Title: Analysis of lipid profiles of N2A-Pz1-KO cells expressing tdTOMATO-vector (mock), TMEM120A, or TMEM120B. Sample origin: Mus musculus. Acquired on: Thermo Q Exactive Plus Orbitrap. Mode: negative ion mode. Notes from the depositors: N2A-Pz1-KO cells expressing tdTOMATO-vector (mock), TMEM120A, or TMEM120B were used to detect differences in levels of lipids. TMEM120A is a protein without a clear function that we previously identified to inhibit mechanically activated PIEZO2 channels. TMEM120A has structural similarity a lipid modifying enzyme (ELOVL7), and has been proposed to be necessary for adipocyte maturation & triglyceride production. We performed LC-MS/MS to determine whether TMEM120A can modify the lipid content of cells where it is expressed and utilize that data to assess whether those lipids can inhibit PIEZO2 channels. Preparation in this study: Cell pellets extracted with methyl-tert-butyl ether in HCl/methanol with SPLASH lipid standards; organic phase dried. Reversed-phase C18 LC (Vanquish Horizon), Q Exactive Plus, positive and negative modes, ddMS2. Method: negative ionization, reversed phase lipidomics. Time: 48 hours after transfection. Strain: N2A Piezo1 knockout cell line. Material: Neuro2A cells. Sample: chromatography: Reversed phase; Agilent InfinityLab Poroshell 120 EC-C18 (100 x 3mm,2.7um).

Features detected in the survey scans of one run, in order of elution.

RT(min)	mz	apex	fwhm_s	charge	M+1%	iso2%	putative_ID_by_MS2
13.31	850.6211	1.5e6	14	1	50	14
13.31	793.5366	9.1e5	17	-	-	-
13.32	790.2792	2.1e7	14	1	33	6
13.33	766.2350	2.8e6	15	1	29	-
13.33	793.2533	9.9e5	16	1	32	-
13.36	852.2958	1.4e6	10	1	39	11
13.36	862.3375	9.6e5	13	-	-	-
13.37	594.5099	3.4e6	12	1	39	-	C36H68NO5-
13.37	778.5628	1.5e6	12	1	48	13
13.37	1548.1196	1.3e6	10	1	98	49
13.37	768.2315	9.2e5	15	-	-	-
13.39	816.5772	3.9e7	16	1	49	14	PC 34:2, C42H80NO8P [M+CH3COO]-
13.39	898.5810	1.9e6	12	1	56	-
13.40	676.5019	9.6e5	16	-	-	-
13.44	597.4844	1.7e6	11	1	34	11
13.46	811.6214	1.3e7	11	1	46	-
13.46	750.5680	7.3e6	12	1	43	11	C38H78NO7P [M+CH3COO]-
13.46	814.5619	5.3e6	17	1	51	-	PS 38:2, C44H82NO10P [M-H]-
13.46	675.4984	2.2e6	15	-	-	-	PA 34:0, C37H73O8P [M-H]-
13.46	802.5611	1.9e6	23	1	56	-	PC 34:2, C42H80NO8P [M+HCOO]-
13.46	849.5894	1.7e6	15	1	50	-	C45H86O12P-
13.46	570.4656	1.2e6	8	1	51	26
13.46	852.2727	9.6e5	14	1	40	-
13.46	878.5934	7.8e5	12	-	-	-
13.47	840.5795	7.0e6	14	1	56	-
13.47	762.5103	6.0e6	11	1	49	11	PE 38:6, C43H74NO8P [M-H]-
13.47	688.4934	5.3e6	14	1	43	9
13.47	582.5100	1.3e6	12	1	48	10
13.47	501.4157	1.1e6	9	-	-	-
13.47	810.6153	9.3e5	11	-	-	-
13.47	558.4658	7.2e5	10	1	41	-
13.49	915.5991	1.8e6	15	1	48	-	PI 40:3, C49H89O13P [M-H]-
13.49	798.5671	8.9e5	10	1	60	-
13.49	585.4845	7.7e5	10	1	36	-
13.50	738.5085	1.5e7	9	1	44	11	PE 36:4, C41H74NO8P [M-H]-
13.50	714.5088	1.4e7	10	1	42	10	PE 34:2, C39H74NO8P [M-H]-
13.50	866.5949	5.8e6	12	1	58	-
13.50	774.5677	3.7e6	11	1	47	-
13.50	465.3310	1.3e6	6	1	34	32
13.50	875.6047	1.3e6	8	1	55	16
13.51	804.5777	5.9e6	11	1	49	15
13.51	891.5990	5.0e6	10	1	55	-
13.51	701.5138	2.9e6	14	1	47	10
13.51	860.3583	2.6e6	10	1	37	7
13.51	813.6280	1.6e6	11	-	-	-
13.51	894.6101	1.4e6	13	-	-	-
13.51	489.3753	1.3e6	9	1	34	-
13.53	788.5262	7.1e6	8	1	51	-
13.53	722.5138	1.4e6	9	1	46	10
13.53	203.0326	1.0e6	16	1	11	-
13.53	858.5875	7.5e5	10	1	52	-
13.54	339.3266	1.4e7	11	1	23	3
13.54	718.3156	4.5e6	11	1	28	5
13.54	709.5529	1.7e6	8	1	45	10
13.55	789.6148	5.6e6	9	1	47	13	C41H83N2O6P [M+CH3COO]-
13.55	893.2477	1.5e6	6	1	32	-
13.57	776.5835	1.7e7	11	1	48	13	C40H80NO7P [M+CH3COO]-
13.57	842.5951	9.1e6	17	1	55	-
13.57	866.2292	2.4e6	7	1	32	35
13.57	766.5321	2.1e6	14	1	21	28
13.57	803.5824	7.6e5	20	-	-	-
13.58	891.2766	3.4e6	10	1	19	5
13.58	830.5927	3.0e6	10	1	53	-	PC 35:2, C43H82NO8P [M+CH3COO]-
13.58	395.3892	9.5e5	20	-	-	-
13.59	792.5780	4.0e7	9	1	45	11
13.59	852.6365	1.0e7	10	1	51	15
13.59	365.3423	1.0e7	14	-	-	-	C24H45O2-
13.59	917.6147	1.5e6	9	1	44	14
13.59	874.5819	1.5e6	6	1	44	-
13.59	854.5953	1.1e6	6	1	37	-
13.61	762.9649	1.4e6	6	2	76	-
13.61	1466.9117	9.8e5	9	1	94	57
13.64	890.2732	1.1e7	10	-	-	-
13.65	599.5000	4.2e6	4	1	33	7
13.65	572.4813	3.0e6	7	1	36	33
13.65	826.5975	1.6e6	13	-	-	-
13.65	1552.1516	1.6e6	7	1	90	49
13.66	803.6021	2.4e6	18	1	30	5
13.66	821.5681	1.0e6	16	-	-	-
13.66	794.5498	1.0e6	15	1	58	-
13.66	818.5529	9.3e5	13	1	32	-
13.66	1263.8324	8.5e5	10	1	63	39
13.68	1578.1653	4.7e6	10	1	90	46
13.68	900.5969	3.7e6	7	1	50	14
13.68	880.6101	1.3e6	13	1	61	-
13.69	878.6518	3.3e6	13	1	48	17
13.69	827.6010	9.0e5	16	-	-	-
13.71	818.5927	1.4e8	14	1	49	14
13.71	802.5988	4.6e6	16	-	-	-
13.71	366.3456	3.0e6	15	1	11	-
13.71	407.3892	1.5e6	16	1	34	-
13.71	658.5412	9.9e5	9	1	49	-
13.72	596.5255	3.4e7	11	1	40	9	C36H70NO5-
13.72	409.4048	3.1e6	14	1	32	-
13.72	752.5257	1.2e6	10	1	58	-
13.72	729.5272	7.8e5	10	-	-	-
13.73	764.5261	2.0e7	17	1	52	-	PE 38:5, C43H76NO8P [M-H]-
13.75	818.3100	5.1e8	13	1	34	6
13.75	748.5312	6.8e6	10	1	48	14
13.75	674.5143	4.5e6	9	1	44	13	C37H74NO7P [M-H]-
13.75	312.2907	3.7e6	12	-	-	-
13.75	1042.5606	1.6e6	8	-	-	-
13.75	1014.5300	1.6e6	11	-	-	-
13.75	204.5802	9.2e5	13	-	-	-
13.75	744.5559	9.1e5	6	1	45	-
13.75	815.6304	8.2e5	12	-	-	-
13.75	250.1448	7.9e5	7	-	-	-
13.76	724.5293	2.2e7	11	1	44	11	C41H76NO7P [M-H]-
13.76	880.3265	1.7e7	13	1	39	9
13.76	740.5241	1.4e7	10	1	47	-	PE 36:3, C41H76NO8P [M-H]-
13.76	690.5091	2.6e6	11	1	35	13
13.76	804.2948	2.6e6	13	1	50	-
13.76	1175.7779	2.3e6	9	1	92	34
13.76	728.5237	1.8e6	8	-	-	-
13.76	536.5043	1.2e6	11	-	-	-
13.77	846.6166	9.6e6	15	-	-	-
13.77	797.2661	5.3e6	13	1	19	-
13.77	1604.1794	3.0e6	9	1	91	52
13.77	774.5462	1.8e6	11	-	-	-
13.77	719.5335	1.7e6	9	1	19	-
13.77	893.6138	8.6e5	13	-	-	-
13.77	853.6188	7.8e5	15	-	-	-
13.79	716.5244	8.4e7	11	1	42	11	PE 34:1, C39H76NO8P [M-H]-
13.79	700.5297	8.5e6	11	1	49	13	C39H76NO7P [M-H]-
13.79	818.2581	1.2e6	13	-	-	-
13.79	423.4205	9.5e5	16	-	-	-
13.79	778.5417	8.9e5	10	1	62	-
13.79	1043.5636	8.6e5	9	1	28	-
13.79	791.6024	8.3e5	22	-	-	-
13.80	353.3422	3.8e6	10	1	38	5
13.80	523.0203	1.7e6	15	-	-	-
13.80	1476.1020	9.1e5	9	1	93	-
13.80	819.3451	8.0e5	12	-	-	-
13.80	906.6258	7.4e5	16	1	61	-
13.81	844.6102	6.7e7	15	1	51	-	PC 36:2, C44H84NO8P [M+CH3COO]-
13.81	868.6103	4.8e6	12	1	52	-	PC 38:4, C46H84NO8P [M+CH3COO]-
13.81	818.2699	3.2e6	13	1	25	-
13.81	265.1478	2.7e6	40	-	-	-
13.81	818.2778	2.6e6	12	1	31	-
13.81	852.6153	1.3e6	14	-	-	-
13.81	819.2726	1.1e6	13	-	-	-
13.81	1502.1163	9.6e5	8	1	117	53
13.81	806.5944	8.7e5	11	-	-	-
13.83	794.2659	5.7e7	14	1	29	29
13.83	750.5469	1.3e7	14	1	45	13	C43H77NO7P-
13.83	821.2837	9.8e6	15	1	33	7
13.83	775.5503	1.2e6	14	-	-	-
13.83	990.2671	1.2e6	11	1	53	-
13.83	829.6169	1.0e6	15	1	29	-
13.83	1630.1934	8.9e5	12	1	105	49
13.83	688.5295	8.4e5	11	1	52	-
13.84	742.5397	7.6e7	14	1	47	11
13.84	790.5413	3.7e7	11	1	51	13	PE 40:6, C45H78NO8P [M-H]-
13.84	622.5417	1.5e6	11	-	-	-
13.84	926.6125	1.2e6	14	1	68	-
13.87	745.5484	1.8e6	13	-	-	-
13.87	297.1528	1.2e6	25	-	-	-
13.88	828.6130	1.8e6	16	-	-	-
13.88	894.6264	1.7e6	12	1	56	-
13.88	1526.1155	7.7e5	4	1	77	85
13.88	848.5458	7.6e5	10	1	50	-
13.88	1552.1285	7.4e5	8	-	-	-
13.90	778.5989	1.7e7	12	1	47	13	C40H82NO7P [M+CH3COO]-
13.90	832.6082	4.3e6	16	1	51	18
13.91	339.1996	1.7e6	24	-	-	-
13.91	1564.1872	8.9e5	9	1	92	63
13.92	766.5415	9.7e7	11	1	47	12
13.92	325.1841	2.2e6	32	-	-	-
13.92	487.3789	1.5e6	12	-	-	-
13.94	676.5301	3.1e6	11	-	-	-	C37H75NO7P-
13.94	311.1685	2.8e6	34	-	-	-
13.94	754.5417	1.8e6	10	1	50	-
13.94	595.5417	1.4e6	10	1	38	-
13.94	790.5987	1.3e6	14	-	-	-
13.94	886.6178	1.2e6	11	1	60	-
13.94	816.5566	1.0e6	11	1	81	-
13.94	918.2657	9.4e5	12	-	-	-
13.94	1512.1369	9.3e5	7	1	79	53
13.94	831.6135	8.2e5	9	-	-	-
13.94	1590.2018	7.6e5	10	1	129	-
13.95	858.6257	1.8e6	17	1	47	-
13.95	1550.2083	8.8e5	7	1	80	41
13.96	804.6142	5.9e7	12	1	52	13
13.96	792.5573	2.3e7	11	1	50	14
13.96	918.3430	9.7e5	12	-	-	-
13.96	1114.5242	7.2e5	11	1	63	-
13.98	726.5454	8.5e6	11	1	46	10
13.98	870.6262	5.8e6	15	1	53	-	C46H86NO8P [M+CH3COO]-
13.98	817.6457	2.5e6	11	1	53	17	C43H87N2O6P [M+CH3COO]-
13.98	677.5335	1.2e6	11	-	-	-
13.99	918.3040	2.1e8	12	1	37	7
13.99	980.3210	9.6e6	12	1	38	9
13.99	730.5398	3.2e6	10	1	52	10
13.99	880.6676	3.1e6	12	1	50	15
14.00	894.2602	3.5e7	12	1	35	31
14.00	820.6091	1.3e7	11	1	50	12	PC 34:0, C42H84NO8P [M+CH3COO]-
14.00	583.5417	6.7e6	11	1	42	12
14.02	702.5453	4.3e7	10	1	41	10	C39H78NO7P [M-H]-
14.02	830.6293	1.4e7	14	1	47	14	C44H86NO7P [M+CH3COO]-
14.02	921.2782	9.1e6	12	1	34	-
14.02	921.3124	2.4e6	11	1	12	-
14.02	1226.6492	1.4e6	7	1	72	20
14.02	854.6307	1.2e6	17	1	56	22
14.02	904.2891	1.0e6	12	-	-	-
14.03	367.3579	4.9e7	10	1	28	4
14.05	1592.2166	1.1e6	10	1	100	53
14.06	846.6263	8.1e7	13	1	52	15	PC 36:1, C44H86NO8P [M+CH3COO]-
14.06	718.5412	1.7e6	10	1	42	16
14.06	908.6411	1.1e6	15	-	-	-
14.07	393.3736	6.2e6	9	1	29	5
14.07	843.6633	1.5e6	13	1	68	-
14.07	756.5577	1.2e6	13	1	56	-
14.07	906.6829	1.2e6	11	-	-	-
14.09	776.5621	3.6e6	10	1	57	12
14.09	449.4362	1.1e6	12	1	34	-
14.10	768.5574	1.9e7	11	1	50	13	PE 38:3, C43H80NO8P [M-H]-
14.10	624.5573	4.9e6	11	1	40	13	C36H71NO3 [M+CH3COO]-
14.10	539.5152	1.5e6	12	1	36	-
14.10	1634.2248	1.5e6	11	1	100	48
14.10	847.3466	8.1e5	12	-	-	-
14.14	752.5623	1.3e7	11	1	47	13
14.14	728.5609	1.2e7	14	1	44	11	C41H80NO7P [M-H]-
14.14	846.3432	2.4e6	12	-	-	-
14.14	437.4362	1.0e6	16	-	-	-
14.14	599.4890	9.1e5	12	1	33	-
14.14	870.6815	8.1e5	14	1	29	-
14.15	744.5554	6.3e7	11	1	45	12
14.15	1018.2982	4.6e7	12	1	38	8
14.15	994.2544	1.0e7	11	1	37	33
14.15	794.5728	6.7e6	13	1	55	-	PE 40:4, C45H82NO8P [M-H]-
14.15	1080.3152	2.3e6	14	1	49	11
14.15	928.6278	1.9e6	16	1	56	-
14.15	451.4518	1.7e6	16	1	37	-
14.15	1532.1621	1.1e6	10	1	102	49
14.15	849.6019	8.7e5	17	-	-	-
14.15	896.6414	8.4e5	18	1	67	-
14.18	778.5777	2.5e6	12	1	51	-
14.18	818.6295	1.4e6	20	1	49	-
14.18	869.6783	1.4e6	14	-	-	-
14.18	822.5805	7.4e5	16	1	61	-
14.20	872.6415	1.9e7	16	1	57	-
14.20	716.5607	9.4e5	12	-	-	-
14.20	826.5595	8.9e5	14	1	53	-
14.24	1021.2727	4.3e6	12	1	36	-
14.24	650.5726	1.3e6	12	-	-	-
14.24	856.6470	1.0e6	15	-	-	-
14.24	857.6785	7.3e5	17	1	55	-
14.25	770.5733	8.1e6	12	1	48	-	PE 38:2, C43H82NO8P [M-H]-
14.25	381.3736	2.2e6	11	1	30	-
14.25	860.6418	1.5e6	13	1	48	16
14.26	806.6301	1.5e7	13	1	50	13	C42H86NO7P [M+CH3COO]-
14.28	625.5050	2.0e6	12	1	48	13
14.29	898.6570	1.2e6	16	1	67	-
14.31	1118.2923	6.0e6	12	1	45	10
14.32	832.6451	3.0e7	13	1	51	15
14.32	754.5786	3.2e6	14	1	51	16	C43H82NO7P [M-H]-
14.32	704.5617	1.4e6	13	1	46	14
14.32	1094.2485	1.2e6	11	1	37	40
14.33	651.5204	2.3e6	12	1	49	9
14.33	623.5734	1.8e6	13	1	40	9
14.33	914.6490	1.4e6	14	1	53	-
14.33	1121.2670	1.0e6	12	-	-	-
14.33	946.3374	8.5e5	12	1	41	-
14.35	845.6788	4.7e6	13	1	52	16
14.36	842.6762	8.5e5	13	1	52	14
14.37	730.5764	1.8e7	13	1	45	11	C41H82NO7P [M-H]-
14.37	780.5936	1.1e6	13	-	-	-
14.39	796.5888	1.5e6	13	1	55	-	PE 40:3, C45H84NO8P [M-H]-
14.39	849.6460	1.2e6	13	1	30	-
14.40	646.5644	1.3e6	12	1	51	11
14.42	871.6941	8.8e6	15	1	52	-	C49H96N2O8P-
14.42	858.6628	3.0e6	14	1	52	-	C46H90NO7P [M+CH3COO]-
14.42	701.5374	1.6e6	13	-	-	-
14.43	868.6915	8.4e5	12	1	57	-
14.43	567.5470	8.2e5	12	1	45	16
14.45	874.6572	1.3e7	14	1	53	16	PC 38:1, C46H90NO8P [M+CH3COO]-
14.46	395.3893	1.1e7	10	1	28	4
14.46	652.5884	4.3e6	12	1	46	11
14.46	677.5378	1.2e6	14	1	45	-
14.47	687.5795	2.3e6	16	1	47	11
14.47	655.5629	9.2e5	14	1	38	16
14.49	756.5941	3.3e6	14	1	49	14
14.49	772.5889	2.5e6	13	1	52	14	PE 38:1, C43H84NO8P [M-H]-
14.49	421.4050	2.2e6	11	1	32	6
14.50	900.6725	5.0e6	13	1	56	-	PC 40:2, C48H92NO8P [M+CH3COO]-
14.52	627.5207	4.3e6	11	1	46	9
14.52	799.6074	7.2e5	13	-	-	-
14.53	859.6944	1.1e6	15	1	50	15
14.53	681.5801	8.0e5	12	1	30	-
14.54	678.6057	3.2e6	11	1	42	10	C42H80NO5-
14.56	704.6209	3.2e6	12	1	52	11	C44H82NO5-
14.56	479.4832	7.4e5	14	1	39	-
14.57	653.5361	1.0e7	11	1	43	11
14.57	798.6042	1.4e6	13	-	-	-	PE 40:2, C45H86NO8P [M-H]-
14.57	629.4919	8.2e5	10	1	53	27
14.57	727.5738	8.1e5	16	-	-	-
14.57	491.4831	7.8e5	13	1	33	-
14.59	834.6613	3.7e6	13	1	54	18	C46H93NO9P-
14.61	493.4987	1.5e6	13	1	37	8
14.64	679.5534	8.1e6	12	1	47	11
14.64	703.5530	7.6e6	11	1	49	11
14.64	870.7073	2.1e6	12	1	49	13	C50H96NO10-
14.66	873.7097	8.0e6	14	1	57	16
14.66	860.6785	5.5e6	14	1	52	-	C46H92NO7P [M+CH3COO]-
14.66	566.5518	8.8e5	11	1	37	-
14.67	758.6095	6.0e6	13	1	49	14
14.67	1027.6042	1.8e6	12	1	57	18
14.67	692.6211	8.5e5	16	-	-	-
14.68	969.7568	8.0e5	11	1	77	-
14.70	598.5526	9.0e5	10	1	43	-
14.70	729.5682	8.1e5	13	-	-	-
14.70	886.6934	7.4e5	14	1	54	-
14.71	595.5781	1.3e7	11	1	40	9
14.71	877.6754	7.7e5	13	1	28	-
14.73	529.4622	1.1e7	13	1	38	8
14.73	784.6249	1.1e6	13	1	59	-
14.74	680.6214	7.5e6	12	1	48	11	C42H82NO5-
14.74	902.6882	5.7e6	14	1	58	-	PC 40:1, C48H94NO8P [M+CH3COO]-
14.75	685.5638	7.9e5	23	1	46	-
14.77	715.6104	2.4e6	15	1	50	14
14.77	800.6195	1.6e6	12	1	51	13	PE 40:1, C45H88NO8P [M-H]-
14.78	928.7033	3.2e6	14	1	55	-	PC 42:2, C50H96NO8P [M+CH3COO]-
14.78	709.6109	3.1e6	11	1	48	14
14.78	683.5958	2.5e6	11	1	31	-
14.78	682.5923	2.1e6	11	-	-	-
14.78	656.5753	9.9e5	10	1	47	33
14.79	705.5689	4.2e6	12	1	48	10
14.79	768.6536	7.7e5	12	1	66	-
14.81	706.6365	1.6e7	12	1	49	12	C44H84NO5-
14.81	655.5517	5.5e6	11	1	46	10
14.81	423.4206	2.7e6	11	1	28	5
14.84	527.4466	2.8e6	12	1	43	-
14.84	449.4362	2.6e6	10	1	34	5
14.84	850.6365	1.3e6	13	1	56	16	PE 44:4, C49H90NO8P [M-H]-
14.85	681.5690	9.9e6	11	1	46	11
14.85	1399.9611	1.5e6	15	1	82	-
14.86	1071.6320	2.5e6	11	1	56	-
14.86	955.6433	2.4e6	11	1	50	15
14.88	997.7873	9.4e5	12	1	73	33
14.89	1055.6348	9.1e6	12	1	57	16
14.89	1058.6093	2.2e6	11	1	57	16
14.89	694.6368	1.8e6	13	1	50	11	C43H84NO5-
14.89	535.5455	1.3e6	13	-	-	-
14.89	1155.6284	1.2e6	12	1	62	-
14.91	786.6404	1.7e6	12	-	-	-	C45H90NO7P [M-H]-
14.91	862.6943	1.7e6	14	1	54	14	C46H94NO7P [M+CH3COO]-
14.91	1425.9836	1.2e6	18	1	86	-
14.92	888.7092	1.8e6	13	1	51	-	C48H96NO7P [M+CH3COO]-
14.93	707.5845	4.5e6	11	1	51	12
14.93	594.5829	2.6e6	11	1	32	-
14.93	609.5945	1.1e6	13	1	49	16
14.96	623.6098	7.5e7	12	1	43	10
14.96	626.5840	3.5e6	12	1	41	9
14.96	904.7041	2.1e6	15	1	62	-	PC 40:0, C48H96NO8P [M+CH3COO]-
14.96	787.6437	7.4e5	13	-	-	-
14.98	685.6266	1.7e6	11	1	52	13
14.98	599.5650	1.2e6	13	1	39	32
14.98	1401.9725	8.6e5	20	1	76	-
14.99	708.6522	1.9e7	12	1	50	14	C42H83NO3 [M+CH3COO]-
14.99	828.6503	1.4e6	13	-	-	-
14.99	770.6694	9.3e5	11	1	54	19
14.99	650.6090	7.3e5	11	1	46	-
15.00	711.6266	3.2e6	12	1	46	13
15.00	684.6081	1.9e6	12	1	48	30
15.00	287.9942	8.9e5	491	-	-	-
15.02	930.7189	6.3e6	14	1	60	-	PC 42:1, C50H98NO8P [M+CH3COO]-
15.03	713.5945	1.3e6	23	1	44	8
15.05	683.5847	2.2e6	11	-	-	-
15.05	1427.9981	1.6e6	18	1	78	-
15.05	829.6537	7.2e5	13	-	-	-
15.06	956.7367	1.3e6	17	1	62	-	PC 44:2, C52H100NO8P [M+CH3COO]-
15.07	1454.0131	7.3e5	17	1	88	-
15.09	684.5880	1.2e6	11	1	22	-
15.09	1430.0091	7.7e5	20	1	56	-
15.10	477.4675	5.3e6	11	1	35	6
15.10	709.6000	2.3e6	11	1	50	11
15.10	451.4519	9.0e5	11	1	32	-
15.19	651.6408	7.9e5	10	1	44	13
15.20	577.5928	1.1e6	14	1	39	-
15.24	795.6319	1.6e6	11	1	57	18
15.24	735.6120	1.1e6	17	1	53	-
15.26	932.7302	1.2e6	29	1	52	17
15.27	958.7524	2.1e6	16	1	59	-	PC 44:1, C52H102NO8P [M+CH3COO]-
15.30	711.6153	1.4e6	10	1	45	13
15.34	737.6308	1.8e6	12	1	54	14
15.37	505.4987	5.8e6	10	1	39	7
15.37	763.6483	7.2e5	11	1	52	14
15.47	619.6402	7.2e5	14	-	-	-
15.51	986.7833	8.1e5	17	1	66	23	PC 46:1, C54H106NO8P [M+CH3COO]-
15.54	739.6465	2.4e6	11	1	54	15
15.57	765.6639	1.8e6	12	1	53	13
15.62	533.5299	1.2e6	11	1	37	8
15.67	818.7625	1.1e6	11	1	56	16
15.79	767.6797	1.4e6	10	1	55	14
15.84	793.6950	7.3e5	11	1	55	16
16.24	965.8068	8.4e5	14	1	62	23
16.29	265.1479	1.1e6	12	-	-	-
16.45	206.0071	1.1e6	55	-	-	-
16.49	265.1479	1.1e6	38	-	-	-
16.52	993.8376	7.2e5	14	1	70	25
